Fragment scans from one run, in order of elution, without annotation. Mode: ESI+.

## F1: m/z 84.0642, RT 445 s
Weak (<25%) at m/z 57.0229 67.0548 72.0738.
Strong (>25%) at m/z 56.0502.

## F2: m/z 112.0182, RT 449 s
Weak (<25%) at m/z 56.9655 70.0291 70.0656 77.0133 86.0184 95.0244 100.0132 112.0182.
Strong (>25%) at m/z 89.0023 98.0076.

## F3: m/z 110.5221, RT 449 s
Weak (<25%) at m/z 56.9655 60.0450 69.0453 70.0656 72.9375 77.9993 79.0183 88.0234 90.9482 93.0450 96.0096 97.0098 99.0136 108.9586.
Strong (>25%) at m/z 87.0044 88.0046.

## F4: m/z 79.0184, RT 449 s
Weak (<25%) at m/z 51.9918 53.5402 60.8526 61.0112.
Strong (>25%) at m/z 63.9984 69.6205 79.0217.

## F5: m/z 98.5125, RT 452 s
Weak (<25%) at m/z 55.0549 56.0503 57.0454 70.0658 94.8621.
Strong (>25%) at m/z 56.9655.

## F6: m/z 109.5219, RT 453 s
Weak (<25%) at m/z 69.0453 72.9376 77.9992 86.0067 96.0096 98.0138.
Strong (>25%) at m/z 87.0044.

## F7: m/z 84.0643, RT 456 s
Weak (<25%) at m/z 54.0170 61.0520 67.0548.
Strong (>25%) at m/z 56.0502.

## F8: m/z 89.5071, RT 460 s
Weak (<25%) at m/z 61.0291 70.0659 72.0449.
Strong (>25%) at m/z 72.0813.

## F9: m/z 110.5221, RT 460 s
Weak (<25%) at m/z 56.9654 60.0450 69.0452 72.9376 77.9993 78.9994 88.0234 90.9478 93.0452 96.0096 99.0137.
Strong (>25%) at m/z 87.0044 88.0046 97.0098.

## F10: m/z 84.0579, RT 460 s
Strong (>25%) at m/z 56.0502 84.0559.

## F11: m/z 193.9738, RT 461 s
Weak (<25%) at m/z 107.0493 152.9467 170.9574 176.0707.
Strong (>25%) at m/z 58.0658 135.0440.

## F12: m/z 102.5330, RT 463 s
Weak (<25%) at m/z 70.0132 82.0533 88.0234.
Strong (>25%) at m/z 56.9655 79.0184.

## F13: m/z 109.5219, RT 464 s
Weak (<25%) at m/z 69.0453 72.9376 77.9992 86.0069 90.9477 96.0096 98.0139.
Strong (>25%) at m/z 87.0044.

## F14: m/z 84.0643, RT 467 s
Weak (<25%) at m/z 62.8947.
Strong (>25%) at m/z 56.0502.

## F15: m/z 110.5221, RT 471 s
Weak (<25%) at m/z 56.9654 69.0454 70.0658 72.9376 77.9992 78.9995 83.0608 90.9482 93.0451 96.0097 99.0138.
Strong (>25%) at m/z 87.0044 88.0046 97.0099.

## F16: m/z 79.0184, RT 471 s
Weak (<25%) at m/z 52.8035 59.0506 61.0114 64.1628 66.3564 72.4190.
Strong (>25%) at m/z 63.9984 79.0217.

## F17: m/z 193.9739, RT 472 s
Weak (<25%) at m/z 58.0658 107.0493 176.0705.
Strong (>25%) at m/z 135.0440.

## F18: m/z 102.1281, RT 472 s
Weak (<25%) at m/z 70.0131 88.0236 102.1279.
Strong (>25%) at m/z 56.9655 79.0184.

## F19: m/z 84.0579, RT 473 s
Weak (<25%) at m/z 67.0548.
Strong (>25%) at m/z 56.0502 84.0559.

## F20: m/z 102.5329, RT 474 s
Weak (<25%) at m/z 70.0132 71.0374 82.0237 88.0236 93.0375.
Strong (>25%) at m/z 56.9655 79.0184.

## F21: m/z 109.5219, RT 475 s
Weak (<25%) at m/z 69.0453 72.9375 74.9981 77.9992 86.0068 90.9481 93.0450 96.0096 98.0139 99.0139.
Strong (>25%) at m/z 87.0044.

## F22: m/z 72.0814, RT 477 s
Weak (<25%) at m/z 55.0186 57.0580 61.9697 63.9354.
Strong (>25%) at m/z 55.0549 72.0813.

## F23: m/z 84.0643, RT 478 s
Strong (>25%) at m/z 56.0502.

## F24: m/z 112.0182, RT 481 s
Weak (<25%) at m/z 84.0450 84.0810 88.0045 95.0245 97.0098 100.0112 101.0115 107.0129.
Strong (>25%) at m/z 89.0023 98.0075 112.0180.

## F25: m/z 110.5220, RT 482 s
Weak (<25%) at m/z 56.9654 69.0452 70.0404 70.0656 72.9375 77.9992 78.9991 83.0608 90.9481 93.0450 96.0096 99.0139 106.0149.
Strong (>25%) at m/z 87.0044 88.0046 97.0098.

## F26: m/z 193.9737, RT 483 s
Weak (<25%) at m/z 107.0493 176.0705.
Strong (>25%) at m/z 58.0658 135.0439.

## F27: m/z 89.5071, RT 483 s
Weak (<25%) at m/z 61.0291 70.0657 72.0449.
Strong (>25%) at m/z 72.0813.

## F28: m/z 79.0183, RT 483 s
Strong (>25%) at m/z 61.0113 63.9982 70.1634 79.0218.

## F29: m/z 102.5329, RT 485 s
Weak (<25%) at m/z 70.0131 88.0236.
Strong (>25%) at m/z 56.9655 79.0184.

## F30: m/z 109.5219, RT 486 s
Weak (<25%) at m/z 67.0548 68.0500 69.0453 71.9408 72.9376 74.9981 77.9992 86.0068 90.9480 93.0451 96.0097 98.0139.
Strong (>25%) at m/z 87.0044.

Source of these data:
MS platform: Q Exactive Plus
Preparation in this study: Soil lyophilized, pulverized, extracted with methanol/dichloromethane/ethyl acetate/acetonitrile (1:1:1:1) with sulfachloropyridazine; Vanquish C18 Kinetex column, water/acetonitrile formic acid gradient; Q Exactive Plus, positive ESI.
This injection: method: C18 reverse phase, positive mode, Q Exactive Plus; state: OK; material: backyard soil; setting: city: Mustang; extract: methanol/dichloromethane/ethyl acetate/acetonitrile 1:1:1:1
Title: Universtiy of Oklahoma USA soils 2019
